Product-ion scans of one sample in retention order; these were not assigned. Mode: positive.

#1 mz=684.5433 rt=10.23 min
strong (>30%): 625.480 626.483
medium (5-30%): 225.057 369.231 558.482 565.462 566.459 623.465 627.488 682.599
weak (<5%): 207.045 427.237 624.470 684.539

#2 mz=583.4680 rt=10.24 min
strong (>30%): 583.468
medium (5-30%): 327.219 581.454
weak (<5%): 262.238 267.199 323.188 325.201 326.205 328.220 329.237 580.441 580.642

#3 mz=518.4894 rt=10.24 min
strong (>30%): 262.237
medium (5-30%): 119.053 250.235 263.238 280.248 515.355
weak (<5%): 69.032 79.018 94.030 115.931 135.086 281.251 500.481 516.353

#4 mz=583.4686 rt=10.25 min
strong (>30%): 583.469
medium (5-30%): 581.452
weak (<5%): 121.071 324.188 325.201 327.218 328.219 580.443 580.635

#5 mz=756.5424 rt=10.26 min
strong (>30%): 756.542
medium (5-30%): 320.137 644.414 696.523
weak (<5%): 184.049 256.116 274.128 302.126 472.265 584.393 585.396 654.426 697.520 753.564

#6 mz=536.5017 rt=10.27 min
strong (>30%): 262.237 282.268
medium (5-30%): 119.056 145.077 171.094 250.232 263.240 264.249 280.248 281.250 299.294 336.792 533.452 534.450

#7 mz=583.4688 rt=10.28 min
strong (>30%): 583.468
medium (5-30%): 581.452
weak (<5%): 299.184 325.203 327.218 328.221 580.437

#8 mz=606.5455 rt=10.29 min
strong (>30%): 296.318 541.457 603.402 603.488 604.486
medium (5-30%): 121.070 147.089 149.105 159.089 179.120 187.124 189.145 353.212 355.212

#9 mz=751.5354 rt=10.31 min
strong (>30%): 751.534
medium (5-30%): 495.290 497.307 749.554
weak (<5%): 184.051 313.259 361.258 496.291 498.306 584.389 644.418 696.523 748.538 748.596

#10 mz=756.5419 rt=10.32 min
strong (>30%): 756.539
medium (5-30%): 184.049 644.413 696.523 753.547 754.552
weak (<5%): 97.066 121.070 320.142 362.267 472.262 584.392 697.520 752.549

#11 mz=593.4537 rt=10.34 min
strong (>30%): 593.453
medium (5-30%): 105.039 205.136 310.299 325.204 326.207 339.184 339.217 341.201 527.394 590.481 591.437 591.484
weak (<5%): 306.193

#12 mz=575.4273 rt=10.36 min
strong (>30%): 575.427
medium (5-30%): 323.186 463.300 464.301
weak (<5%): 173.108 321.169 324.190 351.168 352.175 465.306 572.471 573.393 573.444 573.492

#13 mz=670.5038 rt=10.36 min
strong (>30%): 670.503
medium (5-30%): 446.245 558.374 559.379
weak (<5%): 147.989 334.113 381.344 447.253 609.487 611.505 667.509 667.571 668.511 668.583

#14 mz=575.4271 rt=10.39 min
strong (>30%): 575.427
medium (5-30%): 463.298 464.301
weak (<5%): 163.121 179.117 317.215 321.169 323.185 333.152 351.168 465.301 572.473 573.403 573.451

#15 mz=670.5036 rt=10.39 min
strong (>30%): 670.504
medium (5-30%): 446.246 558.377 559.375 667.511 668.523 668.573
weak (<5%): 147.091 147.986 381.347 417.306 560.502 563.354 607.471

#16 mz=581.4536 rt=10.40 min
strong (>30%): 325.202 581.453
medium (5-30%): 323.186 326.203 327.217 579.443
weak (<5%): 93.038 109.069 121.070 147.089 282.265 324.191 329.234 578.434

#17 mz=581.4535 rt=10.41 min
strong (>30%): 325.201 579.441 581.453
medium (5-30%): 323.186 326.204 327.217
weak (<5%): 107.053 109.069 159.093 282.267 324.187 328.223 329.233 578.428

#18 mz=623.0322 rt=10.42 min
strong (>30%): 540.002 565.456 623.031
medium (5-30%): 363.278 393.961 415.967 455.979 475.988 477.985 558.013 566.460 567.470 619.529 620.528

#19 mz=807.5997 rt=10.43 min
strong (>30%): 807.602
medium (5-30%): 184.050
weak (<5%): 128.115 158.943 210.166 224.182 255.195 369.341 415.318 527.356 804.586 804.686 805.588 805.654

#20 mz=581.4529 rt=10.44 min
strong (>30%): 581.453
medium (5-30%): 323.187 325.202 579.437
weak (<5%): 93.036 107.054 133.074 145.076 159.094 187.124 324.191 326.205 327.218 329.234

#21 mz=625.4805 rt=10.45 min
strong (>30%): 622.028
medium (5-30%): 307.192 367.216 477.985 540.003 565.458 566.458 567.472 623.032 623.463 625.480
weak (<5%): 84.993 558.019 563.442

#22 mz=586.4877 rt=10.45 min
strong (>30%): 329.233 583.464 586.488
medium (5-30%): 330.237 418.242 474.309 584.468
weak (<5%): 327.215 328.223 331.206 475.314 530.369 531.372 555.469

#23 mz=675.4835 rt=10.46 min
strong (>30%): 673.542 675.484
medium (5-30%): 147.089 149.107 161.107 381.342 383.358 417.301 418.274 563.354 564.364 672.517
weak (<5%): 331.250 612.499

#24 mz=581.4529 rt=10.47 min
strong (>30%): 579.437 581.452
medium (5-30%): 323.187 325.202
weak (<5%): 105.036 157.075 211.126 324.190 326.206 327.217 329.232 537.458

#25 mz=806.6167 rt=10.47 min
strong (>30%): 806.615
weak (<5%): 184.050 803.613 804.606 804.680

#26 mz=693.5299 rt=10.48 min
strong (>30%): 693.529
weak (<5%): 411.264 412.268 651.487

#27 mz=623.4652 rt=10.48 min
strong (>30%): 307.191 367.215 477.985 540.003 558.015 565.456 623.464
medium (5-30%): 368.216 393.962 455.982 475.990 563.442 567.472 620.530

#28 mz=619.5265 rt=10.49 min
strong (>30%): 307.189 363.278 367.215 477.984 540.004 619.529
medium (5-30%): 331.943 393.963 413.968 415.964 455.980 475.987 558.016 563.442

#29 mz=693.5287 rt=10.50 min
strong (>30%): 693.530
weak (<5%): 353.220 411.264 412.269 651.486 652.492

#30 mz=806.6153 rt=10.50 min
strong (>30%): 806.616
weak (<5%): 128.115 133.076 184.050 210.165 369.354 383.349 614.543 738.570 739.585 803.603 803.661 804.675

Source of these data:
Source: Sarcophyton glaucum
MS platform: maXis
Study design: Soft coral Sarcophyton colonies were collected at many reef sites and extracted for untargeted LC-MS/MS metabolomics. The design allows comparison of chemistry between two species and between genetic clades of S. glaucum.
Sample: genotype: clade D; latitude and longitude as deposited: 7.18 N, 134.36 E; material: soft coral tissue, dried; method: C18 reverse phase, ESI positive, maXis; extract: dichloromethane-methanol (1:1)
Title: Sarcophyton coral samples from Palau
